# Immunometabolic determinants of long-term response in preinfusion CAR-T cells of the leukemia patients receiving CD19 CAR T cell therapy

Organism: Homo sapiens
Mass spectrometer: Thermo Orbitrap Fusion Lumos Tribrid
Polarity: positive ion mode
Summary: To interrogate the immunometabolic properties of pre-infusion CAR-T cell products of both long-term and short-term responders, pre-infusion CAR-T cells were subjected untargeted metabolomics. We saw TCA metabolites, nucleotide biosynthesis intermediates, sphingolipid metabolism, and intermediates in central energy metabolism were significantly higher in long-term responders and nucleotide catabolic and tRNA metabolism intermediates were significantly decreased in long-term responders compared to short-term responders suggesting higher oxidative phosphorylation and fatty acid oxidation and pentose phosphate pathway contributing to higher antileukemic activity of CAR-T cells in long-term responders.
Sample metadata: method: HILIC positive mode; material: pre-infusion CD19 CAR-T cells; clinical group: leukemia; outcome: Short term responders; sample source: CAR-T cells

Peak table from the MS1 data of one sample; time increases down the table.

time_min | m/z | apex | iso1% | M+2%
8.71 | 236.9983 | 1.8e5 | - | -
8.72 | 83.0603 | 5.1e5 | - | -
8.72 | 139.9878 | 2.7e5 | - | -
8.72 | 241.0234 | 1.8e5 | - | -
8.72 | 333.9652 | 1.5e5 | - | -
8.72 | 227.0340 | 1.3e5 | - | -
8.72 | 214.0062 | 1.3e5 | - | -
8.72 | 141.9833 | 1.2e5 | - | -
8.72 | 393.0184 | 1.0e5 | - | -
8.72 | 182.0786 | 9.8e4 | - | -
8.72 | 170.0924 | 9.6e4 | - | -
8.72 | 264.0015 | 9.5e4 | - | -
8.72 | 268.1404 | 9.3e4 | - | -
8.73 | 102.0549 | 9.1e5 | 6 | -
8.73 | 371.0364 | 4.8e5 | 8 | -
8.73 | 192.0244 | 4.8e5 | - | -
8.73 | 311.9834 | 2.9e5 | - | -
8.73 | 203.1502 | 2.1e5 | - | -
8.73 | 175.9853 | 1.2e5 | - | -
8.73 | 193.0640 | 1.0e5 | - | -
8.73 | 323.9392 | 9.5e4 | - | -
8.74 | 262.9070 | 7.7e5 | - | -
8.74 | 137.0457 | 3.9e5 | - | -
8.74 | 382.8656 | 2.4e5 | - | -
8.74 | 131.0338 | 1.4e5 | - | -
8.74 | 300.8920 | 1.3e5 | - | -
8.74 | 290.0013 | 1.3e5 | - | -
8.74 | 301.9571 | 1.2e5 | - | -
8.74 | 283.9843 | 1.2e5 | - | -
8.74 | 149.0575 | 1.2e5 | - | -
8.74 | 85.0283 | 9.9e4 | - | -
8.74 | 352.0550 | 9.7e4 | - | -
8.75 | 131.1178 | 1.1e6 | - | -
8.75 | 324.9282 | 7.4e5 | - | -
8.75 | 349.0544 | 6.3e5 | 11 | -
8.75 | 380.8581 | 3.8e5 | - | -
8.75 | 346.9100 | 2.0e5 | - | -
8.75 | 178.2850 | 1.0e5 | - | -
8.75 | 399.9338 | 8.5e4 | - | -
8.76 | 170.0423 | 2.9e5 | - | -
8.76 | 428.0173 | 1.9e5 | - | -
8.76 | 330.0406 | 1.5e5 | - | -
8.76 | 188.1758 | 1.3e5 | - | -
8.76 | 585.8956 | 8.9e4 | - | -
8.77 | 703.8460 | 9.4e4 | - | -
8.78 | 358.8761 | 6.3e5 | - | -
8.78 | 330.0731 | 5.9e5 | 11 | -
8.78 | 563.9133 | 3.7e5 | 13 | -
8.78 | 465.9366 | 2.4e5 | - | -
8.78 | 498.8091 | 1.4e5 | - | -
8.78 | 540.8563 | 1.3e5 | - | -
8.78 | 602.8772 | 1.2e5 | - | -
8.78 | 201.9970 | 9.7e4 | - | -
8.78 | 382.9780 | 8.7e4 | - | -
8.79 | 460.8244 | 4.2e5 | - | -
8.79 | 522.8454 | 4.1e5 | - | -
8.79 | 598.8404 | 2.1e5 | - | -
8.79 | 462.9443 | 2.0e5 | - | -
8.79 | 356.0758 | 1.0e5 | - | -
8.80 | 98.9841 | 7.4e5 | - | -
8.80 | 433.8870 | 3.5e5 | - | -
8.80 | 654.7700 | 2.6e5 | - | -
8.80 | 353.9207 | 2.2e5 | - | -
8.80 | 196.9611 | 2.0e5 | - | -
8.80 | 514.8372 | 1.4e5 | - | -
8.80 | 120.9661 | 1.2e5 | - | -
8.80 | 636.7595 | 1.2e5 | - | -
8.80 | 297.9910 | 1.1e5 | - | -
8.80 | 658.7413 | 1.1e5 | - | -
8.80 | 316.8947 | 1.0e5 | - | -
8.81 | 420.8974 | 7.6e5 | 12 | -
8.81 | 396.8609 | 3.0e5 | 14 | -
8.82 | 556.7932 | 3.5e5 | - | -
8.82 | 578.7752 | 2.5e5 | - | -
8.82 | 540.8334 | 1.4e5 | - | -
8.83 | 364.9673 | 4.8e5 | - | -
8.83 | 518.8740 | 4.7e5 | 14 | -
8.83 | 476.8271 | 3.4e5 | 11 | -
8.83 | 176.9616 | 1.0e5 | - | -
8.83 | 337.8939 | 9.1e4 | - | -
8.84 | 442.8793 | 3.1e5 | - | -
8.84 | 414.8844 | 2.0e5 | - | -
8.84 | 535.9007 | 8.7e4 | - | -
8.85 | 430.8618 | 4.5e5 | - | -
8.85 | 350.8577 | 2.3e5 | - | -
8.85 | 448.8347 | 1.8e5 | - | -
8.85 | 240.9251 | 1.2e5 | - | -
8.85 | 381.9938 | 8.6e4 | - | -
8.86 | 340.9310 | 3.2e5 | 14 | -
8.86 | 332.8850 | 2.7e5 | - | -
8.88 | 352.8532 | 1.1e5 | - | -
8.88 | 484.9261 | 9.0e4 | - | -
8.89 | 386.9494 | 2.6e5 | - | -
8.89 | 188.1395 | 2.3e5 | - | -
8.89 | 391.8842 | 1.9e5 | - | -
8.89 | 222.9799 | 1.4e5 | - | -
8.89 | 470.8164 | 8.8e4 | - | -
8.90 | 404.9600 | 1.3e5 | - | -
8.90 | 382.8652 | 1.0e5 | - | -
8.90 | 418.8427 | 8.8e4 | - | -
8.90 | 422.9051 | 1.9e5 | - | -
8.90 | 219.0976 | 1.5e5 | - | -
8.91 | 346.0094 | 1.4e5 | - | -
8.94 | 293.0981 | 7.1e5 | 11 | -
8.94 | 83.0603 | 4.8e5 | 8 | -
8.94 | 355.0115 | 1.0e5 | - | -
8.94 | 246.1813 | 9.5e4 | - | -
8.95 | 124.0523 | 5.3e5 | - | -
8.95 | 112.0505 | 4.2e5 | - | -
8.95 | 346.0411 | 4.1e5 | 12 | -
8.95 | 249.1082 | 3.3e5 | - | -
8.95 | 88.0393 | 1.3e5 | - | -
8.95 | 116.0342 | 1.0e5 | - | -
8.95 | 205.0348 | 9.0e4 | - | -
8.96 | 180.0880 | 1.3e5 | - | -
8.96 | 287.9415 | 9.4e4 | - | -
8.97 | 174.1237 | 3.4e5 | 11 | -
8.98 | 123.0553 | 5.3e5 | - | -
8.98 | 96.0443 | 3.3e5 | - | -
8.98 | 188.0918 | 2.6e5 | - | -
8.98 | 346.9101 | 1.7e5 | - | -
8.98 | 295.9029 | 1.5e5 | - | -
8.98 | 231.0977 | 1.4e5 | - | -
8.98 | 124.0523 | 6.2e5 | - | -
8.98 | 152.0567 | 5.4e5 | - | -
8.98 | 354.8669 | 9.9e4 | - | -
8.99 | 386.0473 | 9.4e5 | 11 | -
8.99 | 293.9075 | 4.1e5 | - | -
8.99 | 452.8439 | 1.1e5 | - | -
8.99 | 546.0453 | 9.2e4 | - | -
9.00 | 357.9342 | 8.7e4 | - | -
9.01 | 262.9070 | 4.0e5 | - | -
9.01 | 283.0190 | 1.4e5 | - | -
9.01 | 431.0729 | 8.6e4 | - | -
9.02 | 83.0603 | 5.0e5 | - | -
9.02 | 336.1404 | 1.3e5 | - | -
9.03 | 205.0819 | 1.8e5 | - | -
9.03 | 344.1188 | 1.1e5 | - | -
9.04 | 523.0411 | 1.3e5 | - | -
9.04 | 261.0303 | 1.0e5 | - | -
9.05 | 501.0592 | 4.6e5 | - | -
9.05 | 113.0709 | 2.6e5 | - | -
9.05 | 465.1035 | 1.8e5 | 25 | -
9.05 | 541.0987 | 9.8e4 | - | -
9.05 | 239.1062 | 9.0e4 | - | -
9.06 | 335.0950 | 8.9e5 | 10 | -
9.06 | 403.0824 | 7.8e5 | 16 | -
9.06 | 492.1560 | 3.4e5 | 20 | -
9.06 | 263.0584 | 9.9e4 | - | -
9.06 | 143.0339 | 9.2e4 | - | -
9.07 | 330.1397 | 8.0e5 | 11 | -
9.07 | 97.0283 | 7.4e5 | - | -
9.07 | 397.0742 | 7.0e5 | 16 | -
9.07 | 85.0284 | 6.1e5 | - | -
9.07 | 739.2110 | 5.2e5 | 26 | -
9.07 | 305.0846 | 4.4e5 | - | -
9.07 | 341.1079 | 4.2e5 | 19 | -
9.07 | 130.0974 | 3.6e5 | - | -
9.07 | 513.0149 | 3.5e5 | 19 | 43
9.07 | 300.1291 | 2.5e5 | - | -
9.07 | 174.0761 | 2.5e5 | - | -
9.07 | 234.0974 | 2.4e5 | - | -
9.07 | 761.1924 | 2.3e5 | 32 | -
9.07 | 404.1763 | 2.3e5 | - | -
9.07 | 73.0284 | 1.8e5 | - | -
9.07 | 563.0803 | 1.4e5 | - | -
9.07 | 479.0648 | 1.3e5 | - | -
9.07 | 161.0444 | 1.2e5 | - | -
9.07 | 103.0389 | 1.1e5 | - | -
9.07 | 773.1480 | 1.1e5 | - | -
9.07 | 374.1292 | 1.0e5 | - | -
9.07 | 265.0919 | 9.4e4 | - | -
9.07 | 390.1607 | 9.0e4 | - | -
9.07 | 560.0787 | 9.3e5 | 16 | -
9.07 | 228.0198 | 4.8e5 | - | -
9.07 | 276.1191 | 4.2e5 | 13 | -
9.07 | 495.0421 | 1.8e5 | - | -
9.07 | 295.1025 | 1.3e5 | - | -
9.07 | 582.0607 | 1.2e5 | - | -
9.07 | 214.0922 | 8.6e4 | - | -
9.07 | 365.1264 | 8.5e4 | - | -
9.08 | 415.0379 | 9.9e4 | - | -
9.09 | 74.0964 | 1.1e6 | - | -
9.09 | 127.0978 | 2.0e5 | - | -
9.09 | 593.0191 | 1.2e5 | - | -
9.09 | 235.0926 | 1.1e5 | - | -
9.09 | 584.1402 | 1.0e5 | - | -
9.09 | 534.9968 | 1.0e5 | - | -
9.09 | 555.2116 | 1.0e5 | - | -
9.09 | 556.0569 | 9.0e4 | - | -
9.10 | 197.1010 | 2.1e5 | - | -
9.10 | 156.0420 | 1.2e5 | - | -
9.10 | 544.1013 | 1.0e5 | - | -
9.11 | 130.0975 | 7.5e5 | 6 | -
9.11 | 489.1147 | 4.0e5 | 19 | -
9.11 | 158.0924 | 1.1e5 | - | -
9.11 | 176.1160 | 1.1e5 | - | -
9.13 | 380.0603 | 1.8e5 | - | -
9.13 | 324.0066 | 1.1e5 | - | -
9.14 | 608.0891 | 1.1e6 | 16 | 6
9.14 | 335.0740 | 4.2e5 | - | -
9.14 | 204.0866 | 4.1e5 | - | -
9.14 | 652.0528 | 1.4e5 | - | -
9.14 | 283.0456 | 1.3e5 | - | -
9.14 | 178.2853 | 1.3e5 | - | -
9.14 | 357.0559 | 9.9e4 | - | -
9.15 | 630.0707 | 4.2e5 | 24 | -
9.15 | 138.0549 | 3.2e5 | - | -
9.15 | 111.0552 | 2.9e5 | - | -
9.15 | 426.9916 | 2.7e5 | - | -
9.15 | 186.0762 | 2.5e5 | - | -
9.15 | 405.0097 | 1.9e5 | - | -
9.15 | 482.1982 | 1.8e5 | - | -
9.15 | 84.0807 | 1.7e5 | - | -
9.15 | 144.0656 | 1.5e5 | - | -
9.16 | 147.1129 | 7.8e5 | 7 | -
9.16 | 96.0443 | 3.7e5 | 9 | -
9.16 | 130.0862 | 3.6e5 | - | -
9.16 | 122.0812 | 2.2e5 | - | -
9.17 | 246.1562 | 3.5e5 | - | -
9.17 | 469.0498 | 1.3e5 | - | -
9.17 | 324.0593 | 1.1e6 | 13 | -
9.17 | 346.0411 | 6.2e5 | 10 | -
9.17 | 112.0505 | 5.0e5 | - | -
9.17 | 165.0509 | 3.1e5 | - | -
9.17 | 345.9885 | 1.9e5 | - | -
9.18 | 83.0603 | 4.9e5 | - | -
9.19 | 124.0523 | 6.4e5 | - | -
9.19 | 111.0552 | 3.0e5 | - | -
9.19 | 137.0709 | 1.0e5 | - | -
9.20 | 116.0706 | 4.5e5 | - | -
9.20 | 615.1545 | 1.5e5 | - | -
9.20 | 283.0191 | 1.3e5 | - | -
9.20 | 380.8581 | 1.3e5 | - | -
9.20 | 294.0059 | 1.0e5 | - | -
9.20 | 414.8844 | 9.5e4 | - | -
9.20 | 259.9572 | 8.6e4 | - | -
9.21 | 164.0083 | 5.3e5 | - | -
9.21 | 302.9464 | 1.9e5 | - | -
9.21 | 222.0014 | 1.1e5 | - | -
9.21 | 344.0589 | 1.0e5 | - | -
9.22 | 156.0768 | 7.8e5 | - | -
9.22 | 133.0971 | 4.3e5 | - | -
9.22 | 262.9070 | 4.2e5 | - | -
9.22 | 322.0706 | 3.3e5 | - | -
9.22 | 110.0712 | 2.0e5 | - | -
9.22 | 185.9903 | 1.9e5 | - | -
9.22 | 361.0789 | 1.1e5 | - | -
9.22 | 339.0969 | 1.0e5 | - | -
9.22 | 242.6421 | 1.0e5 | - | -
9.22 | 422.9051 | 9.1e4 | - | -
9.23 | 324.9283 | 3.1e5 | - | -
9.23 | 283.9672 | 1.7e5 | - | -
9.23 | 142.0349 | 1.1e5 | - | -
9.24 | 346.9101 | 1.1e5 | - | -
9.25 | 450.0188 | 2.6e5 | - | -
9.25 | 178.2830 | 1.2e5 | - | -
9.25 | 452.8437 | 9.2e4 | - | -
9.26 | 277.1031 | 5.9e5 | 11 | -
9.26 | 87.0917 | 4.9e5 | - | -
9.26 | 289.9807 | 9.3e4 | - | -
9.28 | 74.0964 | 1.1e6 | - | -
9.28 | 124.0523 | 7.1e5 | - | -
9.28 | 123.0553 | 6.3e5 | - | -
9.28 | 184.0636 | 1.2e5 | - | -
9.29 | 584.0888 | 4.1e5 | 19 | -
9.29 | 589.0440 | 3.3e5 | 16 | -
9.29 | 212.0431 | 1.8e5 | - | -
9.29 | 611.0258 | 1.5e5 | - | -
9.29 | 97.0283 | 1.2e5 | - | -
9.29 | 286.0871 | 1.1e5 | - | -
9.29 | 124.9998 | 1.0e5 | - | -
9.29 | 184.0812 | 1.0e5 | - | -
9.30 | 426.9915 | 3.8e5 | 10 | -
9.30 | 422.0363 | 2.0e5 | - | -
9.30 | 283.9577 | 1.4e5 | - | -
9.31 | 142.9386 | 3.3e5 | - | -
9.31 | 326.0046 | 1.4e5 | - | -
9.32 | 304.0228 | 1.6e5 | - | -
9.32 | 262.8880 | 1.5e5 | - | -
9.32 | 464.0814 | 1.0e5 | - | -
9.33 | 356.0758 | 2.2e5 | - | -
9.33 | 262.8975 | 1.3e5 | - | -
9.35 | 96.0443 | 3.7e5 | - | -
9.36 | 444.0317 | 2.2e5 | - | -
9.37 | 123.0553 | 6.3e5 | - | -
9.37 | 87.0917 | 4.9e5 | - | -
9.37 | 111.0552 | 2.9e5 | - | -
9.37 | 184.0831 | 1.3e5 | - | -
9.38 | 262.0507 | 8.9e5 | - | -
9.38 | 124.0523 | 7.2e5 | - | -
9.39 | 206.0553 | 8.8e5 | - | -
9.40 | 236.9571 | 3.0e5 | - | -
9.40 | 399.1445 | 2.7e5 | 20 | -
9.40 | 326.0143 | 2.0e5 | - | -
9.40 | 340.0810 | 1.9e5 | - | -
9.40 | 304.0324 | 1.8e5 | - | -
9.40 | 291.1301 | 3.2e5 | - | -
9.40 | 238.9525 | 1.2e5 | - | -
9.43 | 246.1087 | 1.4e5 | - | -
9.43 | 141.0785 | 1.2e5 | - | -
9.44 | 266.0885 | 3.4e5 | - | -
9.45 | 102.0913 | 2.0e5 | - | -
9.46 | 74.0964 | 1.1e6 | - | -
9.46 | 83.0603 | 4.7e5 | - | -
9.46 | 96.0443 | 3.8e5 | - | -
9.47 | 253.0205 | 9.1e4 | - | -
9.48 | 378.0445 | 9.6e4 | - | -
9.49 | 252.0198 | 7.8e5 | - | -
9.50 | 111.0552 | 3.1e5 | - | -
9.50 | 178.2833 | 1.7e5 | - | -
9.50 | 186.9932 | 1.1e5 | - | -
9.50 | 346.9101 | 1.0e5 | - | -
9.51 | 120.1019 | 2.4e5 | - | -
9.51 | 444.0318 | 1.6e5 | - | -
9.51 | 404.0255 | 1.2e5 | - | -
9.52 | 87.0917 | 5.0e5 | - | -
9.54 | 640.0452 | 9.3e4 | - | -
9.56 | 123.0553 | 7.5e5 | - | -
9.56 | 427.0952 | 1.2e5 | - | -
9.56 | 183.0942 | 9.3e4 | - | -
9.57 | 430.8619 | 1.4e5 | - | -
9.57 | 382.8656 | 1.0e5 | - | -
9.58 | 141.9833 | 1.9e5 | - | -
9.60 | 262.9070 | 4.5e5 | - | -
9.61 | 256.8900 | 9.6e4 | - | -
9.62 | 142.9481 | 6.8e5 | - | -
9.62 | 275.9346 | 3.5e5 | - | -
9.62 | 332.8850 | 2.3e5 | - | -
9.62 | 354.8670 | 1.8e5 | - | -
9.62 | 177.9577 | 1.2e5 | - | -
9.62 | 201.9964 | 9.4e4 | - | -
9.62 | 290.9102 | 8.7e4 | - | -
9.63 | 210.9931 | 4.1e5 | - | -
9.63 | 164.9300 | 8.9e4 | - | -
9.64 | 613.1588 | 1.2e5 | - | -
9.64 | 452.8437 | 1.1e5 | - | -
9.65 | 87.0916 | 5.7e5 | - | -
9.66 | 124.0523 | 8.3e5 | - | -
9.69 | 111.0552 | 3.1e5 | - | -
9.69 | 154.0444 | 2.1e5 | - | -
9.69 | 436.8664 | 2.0e5 | - | -
9.69 | 458.8482 | 1.1e5 | - | -
9.70 | 414.8845 | 4.1e5 | 14 | 18
9.70 | 334.9181 | 1.4e5 | - | -
9.70 | 338.8895 | 1.4e5 | - | -
9.70 | 356.9000 | 9.0e4 | - | -
9.71 | 357.9341 | 4.5e5 | 18 | -
9.72 | 379.9160 | 2.4e5 | - | -
9.72 | 341.9477 | 1.4e5 | - | -
9.72 | 143.0384 | 1.1e5 | - | -
9.72 | 161.9798 | 8.9e4 | - | -
9.73 | 124.0523 | 7.8e5 | - | -
9.73 | 477.8802 | 1.4e5 | 33 | -
9.73 | 324.0152 | 1.1e5 | - | -
9.74 | 202.0562 | 3.6e5 | - | -
9.74 | 345.0184 | 3.5e5 | - | -
9.74 | 282.0137 | 3.1e5 | 20 | -
9.74 | 126.0218 | 3.1e5 | - | -
9.74 | 138.0274 | 2.3e5 | 18 | -
9.74 | 316.9075 | 2.2e5 | - | -
9.74 | 196.0040 | 1.7e5 | - | -
9.74 | 319.9695 | 1.7e5 | - | -
9.74 | 204.0076 | 1.2e5 | - | -
9.74 | 344.9683 | 1.1e5 | - | -
9.75 | 259.9571 | 1.0e6 | - | -
9.75 | 307.0628 | 5.9e5 | 29 | -
9.75 | 299.9865 | 3.6e5 | - | -
9.75 | 303.9920 | 2.8e5 | 30 | 28
9.75 | 382.9742 | 2.6e5 | - | -
9.75 | 420.9302 | 2.3e5 | - | -
9.75 | 268.0336 | 1.9e5 | - | -
9.75 | 307.0128 | 1.5e5 | - | -
9.75 | 359.9584 | 1.5e5 | - | -
9.75 | 261.9546 | 1.5e5 | - | -
9.75 | 285.0480 | 1.3e5 | - | -
9.75 | 282.9885 | 1.2e5 | - | -
9.75 | 125.0277 | 9.5e4 | - | -
9.76 | 160.0454 | 2.5e5 | - | -
9.76 | 205.0040 | 1.8e5 | - | -
9.76 | 286.0441 | 1.5e5 | - | -
9.76 | 422.9282 | 9.0e4 | - | -
9.77 | 203.0066 | 1.0e6 | - | -
9.77 | 123.0553 | 6.9e5 | - | -
9.77 | 125.0251 | 2.6e5 | - | -
9.77 | 123.0403 | 2.3e5 | - | -
9.77 | 267.0478 | 2.0e5 | - | -
9.77 | 347.0160 | 9.9e4 | - | -
9.78 | 266.0361 | 7.4e5 | 29 | -
9.78 | 247.0042 | 2.3e5 | - | -
9.78 | 309.0604 | 1.5e5 | 26 | -
9.79 | 183.0616 | 6.5e5 | - | -
9.79 | 284.0467 | 5.1e5 | - | -
9.79 | 322.0026 | 2.3e5 | 32 | 30
9.79 | 221.0173 | 9.4e4 | - | -
9.79 | 123.0553 | 7.4e5 | - | -
9.79 | 243.9833 | 3.0e5 | - | -
9.79 | 277.9677 | 2.7e5 | - | -
9.79 | 240.0120 | 2.5e5 | - | -
9.79 | 300.9841 | 2.3e5 | - | -
